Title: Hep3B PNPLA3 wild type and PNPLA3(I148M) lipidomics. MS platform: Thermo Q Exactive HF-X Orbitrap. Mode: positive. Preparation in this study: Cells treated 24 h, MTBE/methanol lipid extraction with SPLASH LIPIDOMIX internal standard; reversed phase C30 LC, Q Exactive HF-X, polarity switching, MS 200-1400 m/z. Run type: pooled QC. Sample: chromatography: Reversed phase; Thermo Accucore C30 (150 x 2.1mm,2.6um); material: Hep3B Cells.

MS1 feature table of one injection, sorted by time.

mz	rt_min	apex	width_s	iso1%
1027.9120	15.40	1.2e6	24	-
804.6381	15.40	1.2e6	29	-
749.6060	15.40	9.9e5	6	54
744.6476	15.40	8.6e5	7	-
802.6317	15.42	7.8e6	31	-
271.1514	15.42	1.0e6	25	-
664.5871	15.43	2.5e6	11	-
669.5425	15.45	2.7e6	9	47
1134.7869	15.47	2.6e6	8	71
946.7184	15.47	1.5e6	7	67
369.3513	15.47	8.9e5	45	-
802.5721	15.47	5.7e5	6	45
602.5868	15.48	5.7e6	7	43
685.5172	15.48	1.1e6	10	40
642.5791	15.50	6.0e6	7	46
620.5973	15.50	5.9e6	7	44
664.6353	15.50	1.8e6	7	-
1265.8455	15.50	1.4e6	7	79
658.5532	15.50	7.0e5	7	39
866.6626	15.51	1.8e6	44	54
634.6127	15.51	1.2e6	6	41
1005.8561	15.51	1.1e6	26	68
1325.8665	15.51	7.3e5	7	86
656.5948	15.51	6.2e5	6	-
578.5869	15.53	5.0e6	6	45
772.6198	15.53	2.2e6	25	-
600.5696	15.53	1.2e6	6	32
892.6547	15.53	7.3e5	5	58
1370.3808	15.53	6.6e5	6	79
622.6268	15.54	6.0e5	6	-
576.5712	15.57	5.5e6	7	42
594.5817	15.57	5.0e6	7	44
616.5638	15.57	4.4e6	7	41
643.5270	15.57	4.1e6	8	39
638.5719	15.57	2.6e6	8	-
933.2698	15.57	2.2e6	8	78
647.4586	15.57	1.3e6	12	45
659.5006	15.57	1.3e6	8	-
638.6186	15.57	1.0e6	7	51
1028.9164	15.57	1.0e6	23	42
707.6058	15.59	1.8e6	32	-
631.5271	15.59	7.8e5	8	-
707.4910	15.59	6.4e5	27	44
217.1045	15.59	6.1e5	28	-
760.6946	15.60	6.2e5	23	-
874.6308	15.64	2.6e6	7	59
1148.8026	15.64	5.7e5	6	60
669.6289	15.65	5.1e6	11	59
664.5872	15.65	1.9e6	7	-
610.5913	15.65	1.6e6	5	39
713.6652	15.65	1.5e6	11	50
972.7333	15.65	1.5e6	6	60
730.6898	15.65	7.2e5	5	-
742.6818	15.65	5.7e5	7	-
686.6558	15.67	4.4e6	11	44
1314.2013	15.67	3.4e6	5	91
684.5687	15.67	3.0e6	6	39
652.6226	15.67	8.2e5	6	45
1292.2188	15.67	8.1e5	4	81
848.6525	15.68	5.6e6	17	64
649.6603	15.68	2.1e6	12	46
771.6375	15.68	1.3e6	7	-
832.6620	15.70	6.8e6	6	63
792.6706	15.70	6.0e6	6	56
822.6358	15.70	2.5e6	17	48
556.4413	15.70	1.3e6	325	-
821.6493	15.70	1.1e6	16	-
1481.2726	15.70	1.0e6	5	81
608.5978	15.70	7.3e5	5	-
729.6890	15.70	6.8e5	11	-
1262.1698	15.70	6.6e5	5	74
594.5815	15.71	4.0e6	6	-
576.5710	15.71	4.0e6	6	45
616.5633	15.71	3.0e6	6	38
748.6208	15.74	4.3e6	20	50
426.3190	15.74	9.3e5	14	65
203.4230	15.74	6.2e5	16	-
820.5059	15.76	2.1e6	11	-
806.9468	15.76	2.0e6	11	-
903.6525	15.76	2.0e6	10	58
1626.3630	15.76	1.4e6	9	114
819.6930	15.76	1.2e6	10	50
807.9347	15.76	1.2e6	14	-
628.4991	15.76	1.1e6	293	-
821.5237	15.76	1.1e6	7	-
795.6731	15.76	1.0e6	16	51
897.6348	15.76	9.5e5	13	-
203.4171	15.76	8.7e5	15	-
1648.3426	15.76	8.6e5	6	82
833.1598	15.76	8.5e5	8	-
814.1119	15.76	7.0e5	13	63
446.8324	15.76	6.8e5	15	59
813.2420	15.76	6.2e5	14	170
798.5981	15.76	5.9e5	11	-
214.3822	15.76	5.7e5	4	-
852.6404	15.77	2.4e6	18	37
836.1687	15.77	1.0e6	10	-
971.6400	15.77	8.7e5	12	-
857.7202	15.77	8.2e5	10	72
825.1730	15.77	8.0e5	6	-
